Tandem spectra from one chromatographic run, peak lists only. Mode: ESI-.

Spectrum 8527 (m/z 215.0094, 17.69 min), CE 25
182.8593 11
215.0092 999

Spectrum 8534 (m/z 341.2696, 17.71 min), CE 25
75.0075 999
115.9194 322
158.9744 324
222.8405 368
223.2648 173
239.0409 329
281.0875 408
283.2628 452
297.2421 491
301.2120 485

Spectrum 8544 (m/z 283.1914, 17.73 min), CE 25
210.2038 79
221.1917 87
226.7609 178
239.2023 84
265.1812 215
283.1943 999

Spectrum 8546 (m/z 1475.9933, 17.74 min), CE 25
78.9581 185
152.9951 344
201.1251 222
279.2327 999
301.2276 417
394.8060 202
415.2263 383
1025.3474 225
1382.8492 235
1475.9862 523

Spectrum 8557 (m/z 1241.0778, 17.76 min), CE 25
84.6208 389
227.3196 999
232.9661 439
301.2163 689
1148.4823 498

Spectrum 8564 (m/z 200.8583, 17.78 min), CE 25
97.0284 45
99.9247 158
139.0752 67
139.1121 217
157.0862 79
157.1218 32
158.8925 166
183.0652 79
183.1023 129
200.8583 999

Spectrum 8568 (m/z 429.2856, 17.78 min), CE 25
83.0490 621
99.0075 531
110.9326 308
161.9726 305
184.9720 347
301.1950 351
301.2297 999
333.2748 292

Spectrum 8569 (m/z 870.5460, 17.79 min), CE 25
112.9843 999
184.1791 333
217.1971 326
303.3560 387
385.7167 343
616.0921 375

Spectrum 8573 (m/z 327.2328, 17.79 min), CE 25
75.0074 282
155.9924 124
229.2266 192
283.2427 502
327.2293 999

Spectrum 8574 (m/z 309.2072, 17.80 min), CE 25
149.0960 726
174.9549 999
293.2107 587
301.2045 335
301.2372 614

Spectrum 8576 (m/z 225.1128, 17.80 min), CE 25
99.9246 103
105.0080 91
153.1265 116
164.8947 237
181.1229 254
181.1596 158
192.8905 170
207.1017 156
225.1128 999

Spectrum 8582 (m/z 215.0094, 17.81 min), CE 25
182.8588 11
215.0092 999

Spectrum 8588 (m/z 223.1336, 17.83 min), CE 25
146.8981 385
161.8847 369
162.8929 579
176.8358 180
179.1072 331
181.1225 201
190.8880 559
197.1070 120
217.0769 114
223.1331 999

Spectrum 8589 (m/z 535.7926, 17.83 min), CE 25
173.0955 189
301.2121 999
329.7872 261
357.3047 192
391.8878 187

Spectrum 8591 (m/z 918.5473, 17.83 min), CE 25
103.0628 661
112.9850 999
122.8505 672
148.1229 607
522.9952 700
745.3287 806

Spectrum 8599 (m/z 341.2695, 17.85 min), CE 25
75.0075 999
115.9197 440
158.9749 518
222.8408 500
239.0384 170
281.0883 284
283.2636 501
297.2433 456
301.2141 197
341.2718 185

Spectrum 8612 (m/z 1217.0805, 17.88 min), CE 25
141.1165 763
230.7971 999
236.7890 731
483.9956 727
509.8569 719
764.5161 830
1190.8422 848

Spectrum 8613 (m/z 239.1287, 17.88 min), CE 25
102.9557 999
129.9300 176
151.1122 195
158.8441 177
160.8416 200
195.1015 406
195.1390 901
195.1740 225
223.0273 465
239.1278 786

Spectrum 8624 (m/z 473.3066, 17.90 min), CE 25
116.1169 851
123.0938 901
144.8820 894
249.1004 999

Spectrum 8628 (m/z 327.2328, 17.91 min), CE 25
75.0076 273
99.0512 159
110.9270 189
163.9192 168
228.2476 168
283.2439 585
301.2204 999

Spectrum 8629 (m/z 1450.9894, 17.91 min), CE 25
78.9578 256
152.9949 425
279.2325 999
280.2370 361
281.2474 573
415.2245 416
416.2342 148
433.2380 174
697.4786 623
833.4673 161

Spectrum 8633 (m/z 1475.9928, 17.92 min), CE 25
78.9579 320
152.9953 410
244.3091 311
279.2329 999
301.2050 449
301.2386 649
415.2298 415
539.3186 325
788.8547 331
1109.8844 337

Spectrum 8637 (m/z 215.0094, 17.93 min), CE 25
182.8591 12
215.0092 999

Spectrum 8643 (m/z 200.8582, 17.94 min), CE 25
97.0282 57
99.9246 126
115.9193 45
139.0754 60
139.1119 237
157.0861 86
158.8923 214
183.0655 52
183.1024 129
200.8584 999

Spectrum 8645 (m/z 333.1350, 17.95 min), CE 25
110.9315 139
227.1281 342
227.1505 143
239.1580 156
242.1797 118
265.1474 999
301.2188 296

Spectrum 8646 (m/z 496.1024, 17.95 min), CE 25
212.8945 189
222.8486 202
458.1288 999
460.1254 564
461.1807 201
480.8013 207
496.1023 756

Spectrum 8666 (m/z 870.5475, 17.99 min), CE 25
89.1269 300
110.9270 308
112.9845 999
228.7494 358
301.2101 384

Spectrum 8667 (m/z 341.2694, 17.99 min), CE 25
75.0075 999
158.9744 355
222.8403 443
239.0422 251
281.0876 318
283.2648 464
297.2446 500
301.2298 526
313.2410 206
341.2720 269

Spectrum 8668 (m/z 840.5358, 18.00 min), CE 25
75.0960 898
167.1055 813
190.0645 930
211.0231 821
231.8964 967
301.2251 919
354.6920 999

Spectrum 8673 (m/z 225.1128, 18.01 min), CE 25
99.9247 208
148.8995 146
163.8868 133
164.8949 263
178.8334 208
181.0858 101
181.1227 185
192.8896 137
207.1022 239
225.1127 999

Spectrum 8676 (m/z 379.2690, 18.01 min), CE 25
77.5911 453
149.1558 515
174.9552 517
227.6814 999
227.7035 804
301.2219 751

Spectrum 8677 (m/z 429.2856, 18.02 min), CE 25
83.0490 974
99.0076 999
177.1632 722
293.1768 776
357.4169 803

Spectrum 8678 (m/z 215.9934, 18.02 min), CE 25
125.8720 6
144.0080 23
157.8625 8
215.9932 999

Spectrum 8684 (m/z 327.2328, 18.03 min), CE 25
75.0075 321
127.9179 160
147.8243 188
171.8796 160
229.1965 240
245.8663 162
280.0405 166
283.2417 680
301.2254 552
327.2282 999

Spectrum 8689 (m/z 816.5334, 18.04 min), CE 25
94.8575 237
110.9188 326
301.2263 999
557.2045 274

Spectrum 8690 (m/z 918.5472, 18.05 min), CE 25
112.9846 999
130.8508 451
301.2249 582
381.3078 453
392.2294 442
395.4290 501
658.7681 512

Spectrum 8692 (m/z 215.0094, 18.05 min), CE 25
182.8594 12
215.0092 999

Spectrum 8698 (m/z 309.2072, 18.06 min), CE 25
110.9339 359
129.9806 247
149.0964 751
168.0297 250
174.9556 811
222.8492 333
293.2124 999

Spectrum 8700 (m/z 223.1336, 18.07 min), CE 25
110.9298 138
146.8976 353
161.8848 440
162.8926 619
176.8364 203
179.1068 383
181.1226 202
190.8877 486
197.0611 150
223.1331 999

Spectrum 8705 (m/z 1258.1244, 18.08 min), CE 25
110.9248 19
301.2081 41
647.9875 20
1005.4380 23
1258.1250 999

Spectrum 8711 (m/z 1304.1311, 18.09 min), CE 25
128.9662 310
301.2165 999
334.6590 293
674.9075 370
721.4291 350
910.1531 326
1259.1296 514

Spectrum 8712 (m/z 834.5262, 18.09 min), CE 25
110.9242 427
132.9231 360
283.2637 866
301.2152 446
303.2324 999
766.5342 553

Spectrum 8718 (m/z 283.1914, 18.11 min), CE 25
165.8199 491
221.1915 623
237.7435 409
239.1675 491
239.2024 467
265.1801 999

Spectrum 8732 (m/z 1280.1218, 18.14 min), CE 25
272.2309 614
301.2220 999
507.1537 705
553.5537 612
951.6920 790

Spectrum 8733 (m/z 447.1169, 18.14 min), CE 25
157.9900 449
176.1050 464
227.0443 660
227.0651 650
291.9079 459
301.2327 999
346.0106 442

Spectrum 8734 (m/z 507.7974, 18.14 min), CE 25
89.3116 876
129.5259 923
271.0869 935
419.4897 999

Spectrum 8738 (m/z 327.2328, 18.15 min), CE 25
75.0075 582
229.1959 303
269.2133 292
283.2421 999
313.9530 250

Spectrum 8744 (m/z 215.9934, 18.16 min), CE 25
125.8724 6
144.0084 21
157.8624 7
172.0031 6
215.9932 999

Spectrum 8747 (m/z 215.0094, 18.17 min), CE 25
182.8592 17
215.0093 999

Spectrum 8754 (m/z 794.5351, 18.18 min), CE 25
110.9408 296
255.2317 300
281.2493 562
301.2237 999
303.2329 811
325.1682 272
331.2650 382
431.0350 284
539.2303 320
744.5571 597

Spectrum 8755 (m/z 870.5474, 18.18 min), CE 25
112.9848 513
125.9761 319
211.7651 313
301.2194 999
516.1047 348
566.5591 389
636.9855 341

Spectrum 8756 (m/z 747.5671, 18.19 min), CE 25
93.9785 201
116.8688 191
281.2480 267
372.3366 255
687.5478 999

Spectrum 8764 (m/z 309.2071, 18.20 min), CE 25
75.0076 440
105.8577 296
149.0968 964
168.0555 311
170.0626 298
174.9555 507
222.8489 501
293.2124 999

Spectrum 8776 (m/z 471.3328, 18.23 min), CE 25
113.0230 430
154.9944 417
301.2019 982
301.2402 999

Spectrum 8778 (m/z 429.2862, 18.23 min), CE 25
83.0488 880
156.1391 610
249.8787 715
281.1465 683
295.0496 646
406.9978 803
411.0137 663
429.2819 999

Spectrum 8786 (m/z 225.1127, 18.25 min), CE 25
99.9248 307
163.1116 136
163.8866 145
164.8945 285
178.8330 193
181.0859 146
181.1230 319
181.1591 175
192.8907 219
225.1123 999

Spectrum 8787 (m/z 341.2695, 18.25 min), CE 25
75.0076 999
115.9198 259
222.8394 261
226.8690 342
226.8935 322
281.0868 489
283.2638 281
297.2426 536
301.2021 340
341.2723 282

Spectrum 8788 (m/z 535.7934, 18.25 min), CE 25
188.8179 361
301.2047 999
329.7853 571
426.1127 346
451.1127 373
514.1219 323

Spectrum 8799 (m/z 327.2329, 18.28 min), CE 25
75.0078 291
107.9094 137
144.8983 155
146.9363 123
229.1969 155
283.2421 484
299.2165 133
301.1994 183
301.2349 333
327.2291 999

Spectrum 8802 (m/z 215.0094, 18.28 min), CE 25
182.8595 17
215.0094 999

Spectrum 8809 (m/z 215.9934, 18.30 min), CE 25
144.0089 15
157.8628 6
215.9937 999

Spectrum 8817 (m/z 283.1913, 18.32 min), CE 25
138.9224 438
221.1911 606
239.2016 794
265.1801 999
274.8531 489

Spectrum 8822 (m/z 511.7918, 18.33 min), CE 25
78.0267 917
154.1424 849
203.2323 915
458.2588 999

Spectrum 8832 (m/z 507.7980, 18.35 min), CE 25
79.0523 482
95.1298 389
144.9008 518
227.0627 602
227.0846 999
301.2307 929
371.1664 546

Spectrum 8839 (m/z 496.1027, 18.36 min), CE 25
134.8904 135
224.8460 175
301.2247 395
458.1298 999
460.1298 651
496.1020 645

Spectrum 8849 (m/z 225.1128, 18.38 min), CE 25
99.9246 348
163.1116 125
164.8946 284
178.8335 452
181.0495 143
181.0861 124
181.1230 249
181.1600 166
192.8895 129
225.1131 999

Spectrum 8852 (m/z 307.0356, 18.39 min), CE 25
77.0007 76
102.9555 245
115.8545 73
140.9287 74
213.8520 64
301.1983 163
301.2394 214
307.0362 999

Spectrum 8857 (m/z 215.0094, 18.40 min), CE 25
182.8595 11
215.0093 999

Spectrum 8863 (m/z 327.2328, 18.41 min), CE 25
75.0075 424
146.9383 255
190.0038 282
223.2604 283
283.2422 999

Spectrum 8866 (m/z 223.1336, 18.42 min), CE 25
135.0800 190
146.8969 250
161.8844 462
162.8921 850
176.8359 485
179.0707 288
179.1065 460
181.1223 357
190.8866 658
223.1331 999

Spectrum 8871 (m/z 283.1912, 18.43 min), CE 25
76.9727 345
144.8855 405
154.8878 403
221.1895 493
239.2012 551
265.1802 999

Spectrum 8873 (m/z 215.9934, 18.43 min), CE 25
144.0082 21
157.8624 9
215.9932 999

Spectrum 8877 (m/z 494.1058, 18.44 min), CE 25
220.8522 96
222.8497 197
301.2294 50
313.2675 42
317.1844 44
376.7677 44
445.7954 51
456.1316 445
458.1287 999
494.1062 679

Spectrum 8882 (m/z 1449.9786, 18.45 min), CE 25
78.9577 252
152.9954 359
279.2326 999
280.2359 280
281.2478 222
415.2261 475
433.2337 204
695.4689 233
697.4779 211
1449.9581 376

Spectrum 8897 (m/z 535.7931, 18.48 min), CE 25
182.0119 330
227.1042 466
227.1265 830
301.2198 999
329.7874 942
405.7990 528

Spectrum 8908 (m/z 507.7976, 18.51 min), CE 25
116.9434 311
152.2004 294
269.8972 310
283.2626 776
292.2823 296
301.2267 999
306.8830 270

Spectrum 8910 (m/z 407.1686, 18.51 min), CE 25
144.8844 999
323.8165 930
394.9546 968

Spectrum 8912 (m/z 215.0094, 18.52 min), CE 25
182.8590 14
215.0092 999

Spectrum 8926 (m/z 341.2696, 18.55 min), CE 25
75.0076 999
115.9200 406
158.9744 303
222.8414 714
235.7672 218
239.0406 446
281.0878 382
283.2653 425
297.2432 622
301.2231 202

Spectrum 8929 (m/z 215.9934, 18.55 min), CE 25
144.0084 19
157.8627 9
215.9934 999

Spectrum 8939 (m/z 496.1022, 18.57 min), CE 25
79.0988 131
110.9248 157
181.7855 118
222.8509 235
224.8463 135
301.2240 248
458.1300 999
460.1290 621
476.1755 122
496.1029 779

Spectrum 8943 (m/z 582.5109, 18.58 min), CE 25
124.8731 712
145.9853 694
301.2155 999
303.3757 720

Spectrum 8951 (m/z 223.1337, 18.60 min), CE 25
115.9200 152
146.8977 263
161.8850 458
162.8928 674
176.8363 636
179.0701 148
179.1071 333
181.1228 148
190.8878 555
223.1332 999

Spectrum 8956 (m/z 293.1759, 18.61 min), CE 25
144.8775 22
193.1593 187
208.0649 148
220.1460 192
221.1540 739
229.8480 24
235.1312 21
236.1049 999
249.1854 89
293.1779 767

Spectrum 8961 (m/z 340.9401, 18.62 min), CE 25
75.0076 929
115.9195 505
158.9744 625
220.8562 176
222.8398 999
281.0873 256
283.2650 306
297.2422 538
301.2004 365
301.2372 363

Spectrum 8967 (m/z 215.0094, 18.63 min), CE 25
182.8589 13
215.0093 999

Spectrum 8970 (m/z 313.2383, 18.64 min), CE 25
75.0076 999
105.8762 43
134.1423 45
160.8422 51
229.9971 51
255.2343 297
269.2122 115
313.2391 627

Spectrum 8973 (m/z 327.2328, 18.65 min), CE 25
75.0078 379
84.0320 378
168.0303 384
229.1959 376
283.2421 999
301.2208 335
317.1227 316

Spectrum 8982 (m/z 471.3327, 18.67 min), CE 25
82.1064 490
82.8745 480
108.8608 449
113.0239 536
301.2009 999
301.2392 791

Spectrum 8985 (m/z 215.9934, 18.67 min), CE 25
125.8723 6
144.0080 19
157.8618 7
215.9929 999

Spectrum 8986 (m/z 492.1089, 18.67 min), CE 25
215.8565 28
220.8531 203
377.8636 25
454.1405 34
456.0584 52
456.1321 999
456.2091 33
492.1082 472

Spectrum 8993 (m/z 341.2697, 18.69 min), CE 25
75.0075 999
115.9198 524
158.9745 396
222.8398 794
228.8504 267
239.0422 366
281.0902 283
283.2647 425
297.2432 616
341.2726 222

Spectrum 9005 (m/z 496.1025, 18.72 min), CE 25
121.9682 92
138.9309 100
222.8495 186
301.2167 286
458.1290 999
460.1251 591
461.0310 97
496.1012 696

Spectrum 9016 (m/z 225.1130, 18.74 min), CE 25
83.0488 109
99.9245 390
148.9000 125
163.8866 212
164.8951 279
178.8331 485
181.0856 110
192.8892 228
207.1024 188
225.1130 999

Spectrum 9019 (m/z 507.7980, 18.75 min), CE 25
77.3266 737
80.7508 747
86.2705 629
87.6523 885
97.5354 706
100.4847 675
168.0438 706
301.2311 999

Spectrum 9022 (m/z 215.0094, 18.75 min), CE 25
182.8596 13
215.0092 999

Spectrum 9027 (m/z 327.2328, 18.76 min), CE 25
75.0076 652
80.0071 331
84.9267 270
110.9320 299
281.2422 394
283.2424 999

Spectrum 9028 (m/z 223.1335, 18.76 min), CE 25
95.0131 135
146.8976 261
161.8853 462
162.8927 936
176.8363 760
179.0691 160
179.1072 311
181.1233 317
190.8875 512
223.1340 999

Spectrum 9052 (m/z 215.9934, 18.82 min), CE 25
125.8723 6
144.0083 20
157.8623 10
215.9933 999

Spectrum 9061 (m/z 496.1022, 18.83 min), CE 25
222.8506 260
224.8450 153
227.9400 170
227.9612 170
265.1469 150
301.2172 177
395.4662 123
458.1288 999
460.1258 799
496.1043 898

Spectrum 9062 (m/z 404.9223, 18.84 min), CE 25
110.9397 387
202.9278 999
301.2193 646
304.3784 420
331.2679 548
344.8645 466

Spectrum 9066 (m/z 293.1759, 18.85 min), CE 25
96.9586 25
192.1127 21
193.1593 167
208.0641 129
220.1465 149
221.1542 739
229.8406 30
236.1050 999
249.1865 115
293.1780 817

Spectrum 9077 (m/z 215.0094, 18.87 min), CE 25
182.8586 16
215.0092 999

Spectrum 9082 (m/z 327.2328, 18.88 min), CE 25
75.0074 560
229.1950 364
283.2425 999

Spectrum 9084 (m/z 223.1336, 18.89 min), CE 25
115.9190 149
146.8975 279
161.8849 448
162.8920 690
164.8349 136
176.8362 795
179.1061 383
181.1232 322
190.8878 543
223.1335 999

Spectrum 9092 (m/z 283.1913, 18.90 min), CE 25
89.9139 575
104.0621 561
110.9398 510
119.8373 457
217.0226 565
228.7570 971
239.2013 661
265.1801 999

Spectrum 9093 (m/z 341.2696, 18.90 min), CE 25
75.0074 999
115.9201 542
158.9747 421
222.8408 740
227.8672 340
281.0903 476
283.2645 547
297.2437 548
301.2218 255
341.2711 207

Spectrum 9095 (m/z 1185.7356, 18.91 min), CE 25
152.9957 828
227.0877 999
278.2769 388
279.2323 497
301.2248 987
389.8206 417
433.2415 430
498.2544 414
618.4415 400
1185.7430 852

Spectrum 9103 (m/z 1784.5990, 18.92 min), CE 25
98.8368 277
229.4408 366
239.5430 320
301.2274 361
460.2795 302
539.4431 999
540.4482 394
607.8688 308
924.1856 392
1298.7163 345

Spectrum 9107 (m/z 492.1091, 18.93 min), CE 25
82.8730 23
220.8524 205
228.1102 49
301.2360 30
316.6562 28
456.1322 999
492.1092 457

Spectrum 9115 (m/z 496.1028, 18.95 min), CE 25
199.2216 103
222.8508 156
224.8460 151
301.2109 180
301.2434 167
458.1287 999
460.1257 665
468.2207 106
496.1013 854

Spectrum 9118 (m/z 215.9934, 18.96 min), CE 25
125.8725 7
144.0078 18
157.8626 7
215.9934 999

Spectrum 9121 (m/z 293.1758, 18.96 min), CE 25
193.1590 178
207.1387 23
208.0647 136
220.1469 194
221.1542 723
225.0145 21
236.0774 30
236.1050 999
249.1857 91
293.1779 780

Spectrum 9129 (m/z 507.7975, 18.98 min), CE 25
165.4872 259
178.4223 315
284.6015 308
301.2301 999
329.7872 523
405.8070 355

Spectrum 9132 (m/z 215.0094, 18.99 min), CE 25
182.8590 14
215.0093 999

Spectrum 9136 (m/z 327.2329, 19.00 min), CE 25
166.7461 204
283.2422 999
301.2215 687

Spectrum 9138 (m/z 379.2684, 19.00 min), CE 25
110.9377 816
168.0400 739
229.1410 999
366.9387 838

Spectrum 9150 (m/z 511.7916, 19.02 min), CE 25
127.2800 455
135.0731 595
227.9313 999
301.2186 617

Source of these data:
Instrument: Thermo Q Exactive Plus Orbitrap
Run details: run type: pooled QC; method: negative mode, reversed phase C18; chromatography: Reversed phase; ACQUITY UPLC CSH C18 (100 x 2.1mm,1.7um); material: Liver
Dataset: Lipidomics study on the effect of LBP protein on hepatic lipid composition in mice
